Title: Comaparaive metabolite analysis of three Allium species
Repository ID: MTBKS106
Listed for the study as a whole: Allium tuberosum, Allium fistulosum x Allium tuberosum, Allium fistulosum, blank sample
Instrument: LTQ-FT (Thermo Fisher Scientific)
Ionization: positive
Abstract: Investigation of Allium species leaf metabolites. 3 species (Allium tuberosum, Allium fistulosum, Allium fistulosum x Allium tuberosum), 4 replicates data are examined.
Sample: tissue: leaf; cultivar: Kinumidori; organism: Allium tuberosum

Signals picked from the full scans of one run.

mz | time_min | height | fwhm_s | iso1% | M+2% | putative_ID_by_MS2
308.002 | 0.19 | 3.8e5 | 14 | - | - |
309.998 | 0.26 | 4.4e5 | 56 | - | - |
235.181 | 0.39 | 3.3e5 | 5 | - | - |
609.272 | 0.49 | 3.6e5 | 18 | 29 | - |
309.999 | 0.59 | 4.2e5 | 20 | - | - |
308.002 | 0.59 | 4.0e5 | 11 | - | - |
308.002 | 0.69 | 3.5e5 | 6 | - | - |
235.181 | 0.74 | 3.5e5 | 6 | - | - |
308.002 | 0.86 | 3.8e5 | 9 | - | - |
309.998 | 0.99 | 7.2e5 | 24 | - | - |
609.272 | 0.99 | 5.6e5 | 10 | 30 | - |
235.181 | 0.99 | 4.9e5 | 25 | 14 | - |
311.995 | 0.99 | 2.6e5 | 16 | 12 | 11 |
235.181 | 1.31 | 3.7e5 | 11 | 13 | - |
609.272 | 1.31 | 3.5e5 | 17 | - | - |
311.995 | 1.46 | 1.5e5 | 13 | - | - |
308.002 | 1.51 | 3.7e5 | 9 | - | - |
309.999 | 1.59 | 2.8e5 | 8 | - | - |
311.995 | 1.64 | 1.5e5 | 12 | - | - |
308.002 | 1.69 | 3.8e5 | 7 | 16 | - |
308.001 | 1.74 | 5.5e5 | 8 | 11 | 94 |
235.181 | 1.77 | 3.5e5 | 17 | - | - |
311.995 | 1.77 | 2.2e5 | 26 | 11 | 9 |
308.002 | 1.82 | 3.8e5 | 9 | 14 | - |
308.002 | 1.97 | 3.9e5 | 6 | - | - |
309.998 | 1.99 | 4.1e5 | 24 | 13 | - |
235.181 | 1.99 | 3.5e5 | 35 | - | - |
311.996 | 2.14 | 1.4e5 | 9 | - | - |
308.002 | 2.34 | 3.9e5 | 6 | - | - |
235.181 | 2.55 | 3.7e5 | 20 | - | - |
309.998 | 2.60 | 4.4e5 | 6 | 13 | - |
309.999 | 2.65 | 3.8e5 | 20 | 15 | - |
309.998 | 2.95 | 4.1e5 | 14 | 14 | - |
235.181 | 2.97 | 3.7e5 | 29 | 13 | - |
308.002 | 3.00 | 3.4e5 | 7 | - | - |
308.001 | 3.10 | 4.2e5 | 18 | - | - |
311.996 | 3.10 | 1.5e5 | 11 | - | - |
311.995 | 3.15 | 1.6e5 | 15 | - | - |
309.998 | 3.22 | 3.9e5 | 23 | 14 | 1 |
311.996 | 3.38 | 1.5e5 | 9 | - | - |
308.002 | 3.40 | 3.6e5 | 6 | - | - |
235.181 | 3.53 | 3.8e5 | 33 | - | - |
308.002 | 3.53 | 3.7e5 | 8 | 14 | 108 |
308.001 | 3.63 | 4.5e5 | 41 | - | - |
309.998 | 3.73 | 4.3e5 | 35 | 14 | - |
311.996 | 3.88 | 1.4e5 | 8 | - | - |
235.181 | 4.03 | 3.6e5 | 38 | - | - |
308.002 | 4.03 | 3.6e5 | 9 | 17 | 106 |
609.272 | 4.11 | 3.7e5 | 20 | 29 | - |
308.001 | 4.13 | 4.9e5 | 22 | - | - |
308.001 | 4.51 | 4.1e5 | 20 | - | - |
309.998 | 4.61 | 4.6e5 | 21 | - | - |
308.002 | 4.61 | 4.0e5 | 5 | - | - |
235.181 | 4.61 | 3.8e5 | 8 | - | - |
308.001 | 4.66 | 4.1e5 | 17 | - | - |
309.998 | 4.73 | 5.4e5 | 18 | 12 | 25 |
235.181 | 4.73 | 4.0e5 | 7 | 12 | - |
235.181 | 5.01 | 3.7e5 | 23 | - | - |
308.001 | 5.11 | 4.1e5 | 29 | - | - |
235.181 | 5.34 | 3.7e5 | 14 | 13 | - |
308.002 | 5.51 | 4.0e5 | 8 | - | - |
308.001 | 5.61 | 4.3e5 | 14 | - | - |
235.181 | 5.64 | 3.7e5 | 14 | 14 | - |
308.002 | 5.71 | 4.6e5 | 8 | 13 | 105 |
235.181 | 5.71 | 4.1e5 | 8 | 14 | - |
609.272 | 5.71 | 4.1e5 | 48 | - | - |
311.995 | 5.71 | 1.8e5 | 38 | - | - |
309.999 | 5.79 | 3.6e5 | 14 | - | - |
235.181 | 5.84 | 3.6e5 | 17 | - | - |
235.181 | 6.12 | 6.0e5 | 12 | - | - |
308.001 | 6.12 | 4.5e5 | 14 | - | - |
810.930 | 6.14 | 1.2e6 | 7 | - | - |
376.040 | 6.14 | 7.2e5 | 8 | - | - |
380.035 | 6.14 | 1.4e5 | 7 | - | - |
833.315 | 6.17 | 2.3e5 | 5 | - | - |
315.128 | 6.32 | 3.5e5 | 9 | 13 | - |
629.249 | 6.32 | 3.0e5 | 7 | 25 | - |
462.181 | 6.32 | 1.9e5 | 9 | 21 | - |
353.084 | 6.32 | 1.6e5 | 9 | - | - |
810.414 | 6.41 | 1.4e5 | 18 | - | - |
458.186 | 6.52 | 5.0e5 | 8 | 18 | - |
685.239 | 6.58 | 4.0e5 | 10 | 33 | 7 |
325.113 | 6.58 | 3.8e5 | 8 | 20 | - |
1027.355 | 6.58 | 2.9e5 | 10 | 41 | 11 |
1369.468 | 6.58 | 1.5e5 | 8 | 61 | 21 |
343.123 | 6.58 | 1.5e5 | 10 | - | - |
381.079 | 6.64 | 2.9e5 | 20 | 11 | 8 |
1054.315 | 6.64 | 1.7e5 | 14 | 71 | - |
360.150 | 6.67 | 2.9e5 | 18 | 11 | - |
702.266 | 6.67 | 2.6e5 | 15 | 28 | - |
712.199 | 6.67 | 2.5e5 | 14 | 48 | - |
723.195 | 6.67 | 2.0e5 | 15 | 26 | - |
883.257 | 6.67 | 1.9e5 | 14 | 72 | - |
541.141 | 6.67 | 1.8e5 | 9 | 45 | - |
504.192 | 6.67 | 1.7e5 | 7 | - | - |
381.080 | 6.70 | 3.5e5 | 9 | 10 | - |
810.415 | 6.80 | 2.0e5 | 17 | 93 | - |
610.284 | 6.80 | 1.9e5 | 16 | 15 | - |
263.016 | 6.80 | 1.7e5 | 11 | - | - |
378.035 | 6.85 | 2.2e5 | 24 | - | - |
178.053 | 6.93 | 1.4e6 | 4 | 9 | 5 |
355.099 | 6.93 | 1.1e6 | 4 | - | - |
448.130 | 6.93 | 7.5e5 | 4 | - | - |
474.164 | 6.93 | 5.5e5 | 6 | - | - |
822.232 | 6.93 | 5.5e5 | 6 | - | - |
476.179 | 6.93 | 3.9e5 | 4 | 14 | - |
784.253 | 6.93 | 3.4e5 | 4 | - | - |
402.142 | 6.93 | 2.1e5 | 4 | - | - |
402.106 | 6.93 | 1.9e5 | 6 | - | - |
682.222 | 6.93 | 1.7e5 | 4 | - | - |
664.116 | 6.93 | 1.5e5 | 6 | - | - |
178.053 | 6.95 | 1.1e6 | 6 | 11 | 7 |
500.143 | 6.95 | 9.2e5 | 6 | 18 | - |
332.134 | 6.95 | 6.2e5 | 6 | - | - |
446.169 | 6.95 | 5.2e5 | 6 | - | - |
516.138 | 6.95 | 3.4e5 | 6 | - | - |
944.291 | 6.95 | 2.3e5 | 6 | - | - |
916.296 | 6.95 | 2.3e5 | 6 | - | - |
178.054 | 6.95 | 2.0e5 | 8 | - | - |
444.117 | 6.95 | 1.8e5 | 8 | - | - |
416.158 | 6.98 | 9.3e5 | 6 | 13 | - |
356.191 | 7.00 | 2.5e5 | 6 | - | - |
239.112 | 7.00 | 1.7e5 | 6 | - | - |
382.080 | 7.11 | 1.4e5 | 9 | - | - |
237.060 | 7.16 | 4.6e5 | 15 | 11 | - |
235.180 | 7.31 | 1.4e5 | 7 | 17 | - |
810.915 | 7.48 | 2.0e5 | 35 | 17 | - |
438.980 | 7.74 | 5.4e5 | 59 | 10 | 5 |
210.061 | 7.74 | 1.4e5 | 7 | - | - |
230.990 | 7.77 | 1.4e5 | 20 | - | - |
437.973 | 7.82 | 2.6e5 | 48 | - | - |
823.035 | 7.82 | 2.0e5 | 38 | - | - |
210.061 | 7.82 | 1.4e5 | 13 | - | - |
631.008 | 7.85 | 3.8e5 | 43 | 18 | 5 |
810.916 | 9.81 | 2.5e5 | 123 | 14 | - |
438.981 | 10.60 | 4.3e5 | 18 | 11 | - |
631.008 | 10.60 | 3.3e5 | 13 | 16 | 4 |
437.973 | 10.60 | 2.3e5 | 16 | - | - |
823.036 | 10.60 | 1.8e5 | 12 | 30 | - |
239.113 | 10.74 | 1.5e5 | 10 | 11 | - |
332.134 | 11.36 | 1.7e5 | 13 | 23 | - |
739.249 | 11.91 | 1.9e5 | 8 | - | - |
208.064 | 12.08 | 1.7e5 | 10 | - | - |
208.064 | 12.11 | 1.6e5 | 8 | - | - |
253.128 | 12.11 | 1.5e5 | 10 | - | - |
173.128 | 12.40 | 2.2e5 | 13 | - | - |
649.218 | 12.56 | 2.2e5 | 8 | 22 | - |
781.259 | 12.63 | 1.6e5 | 31 | 35 | - |
173.128 | 12.79 | 3.9e5 | 9 | 7 | - |
781.260 | 13.12 | 4.0e5 | 8 | 35 | 10 |
265.128 | 13.68 | 1.7e5 | 8 | - | - |
282.155 | 13.71 | 4.2e5 | 10 | 9 | - |
529.249 | 13.71 | 1.8e5 | 8 | - | - |
282.155 | 13.74 | 4.0e5 | 12 | 9 | - |
265.128 | 13.74 | 1.5e5 | 6 | - | - |
267.144 | 13.80 | 4.0e5 | 7 | 13 | - |
533.280 | 13.84 | 1.7e5 | 7 | - | - |
267.144 | 13.87 | 3.2e5 | 9 | 17 | - |
396.089 | 14.05 | 1.5e5 | 12 | 16 | 14 |
344.083 | 14.18 | 2.2e5 | 21 | 12 | - |
394.128 | 14.40 | 2.4e5 | 23 | - | - |
235.180 | 14.64 | 1.5e5 | 19 | - | - |
166.086 | 14.84 | 3.9e5 | 12 | 12 | - |
207.113 | 14.87 | 7.8e5 | 10 | 11 | - |
235.180 | 14.95 | 1.6e5 | 16 | - | - |
632.215 | 15.26 | 2.2e5 | 6 | 21 | 8 |
220.118 | 15.26 | 2.0e5 | 9 | - | - | C9H18NO5+
355.082 | 15.26 | 1.5e5 | 10 | - | - |
220.118 | 15.31 | 1.8e5 | 6 | - | - | C9H18NO5+
235.181 | 15.39 | 1.6e5 | 8 | 18 | - |
354.078 | 15.41 | 2.3e6 | 17 | 10 | 8 |
789.207 | 15.61 | 3.6e5 | 15 | 33 | 7 |
235.180 | 15.68 | 1.7e5 | 18 | - | - |
773.213 | 15.78 | 5.9e5 | 12 | 39 | 10 |
235.180 | 15.81 | 1.6e5 | 12 | 20 | - |
773.213 | 16.09 | 2.1e6 | 15 | 39 | 10 |
235.181 | 16.09 | 1.9e5 | 15 | - | - |
773.231 | 16.12 | 1.5e5 | 15 | 43 | 11 |
235.181 | 16.26 | 1.7e5 | 10 | - | - |
235.181 | 16.48 | 1.7e5 | 7 | - | - |
235.180 | 16.54 | 1.7e5 | 20 | - | - |
859.214 | 16.83 | 1.4e5 | 11 | 43 | - |
235.181 | 16.98 | 1.7e5 | 9 | - | - |
235.180 | 17.04 | 1.8e5 | 46 | - | - |
336.150 | 17.20 | 3.2e5 | 8 | 42 | - |
205.097 | 17.25 | 1.0e6 | 12 | 9 | - |
246.124 | 17.27 | 2.2e5 | 9 | - | - |
205.097 | 17.30 | 1.0e6 | 8 | 9 | - |
811.418 | 17.30 | 1.5e5 | 386 | - | - |
291.101 | 17.41 | 1.5e5 | 11 | - | - |
444.093 | 17.62 | 1.8e5 | 20 | 13 | 17 |
778.546 | 17.68 | 1.8e5 | 9 | - | - |
649.123 | 17.68 | 1.7e5 | 9 | - | - |
648.956 | 17.68 | 1.6e5 | 9 | 86 | - |
778.746 | 17.68 | 1.5e5 | 10 | - | - |
235.181 | 17.80 | 1.7e5 | 9 | - | - |
470.109 | 17.82 | 1.9e5 | 12 | 14 | 17 |
764.531 | 17.82 | 1.7e5 | 9 | - | - |
764.331 | 17.82 | 1.5e5 | 7 | 15 | - |
235.181 | 17.88 | 2.0e5 | 11 | - | - |
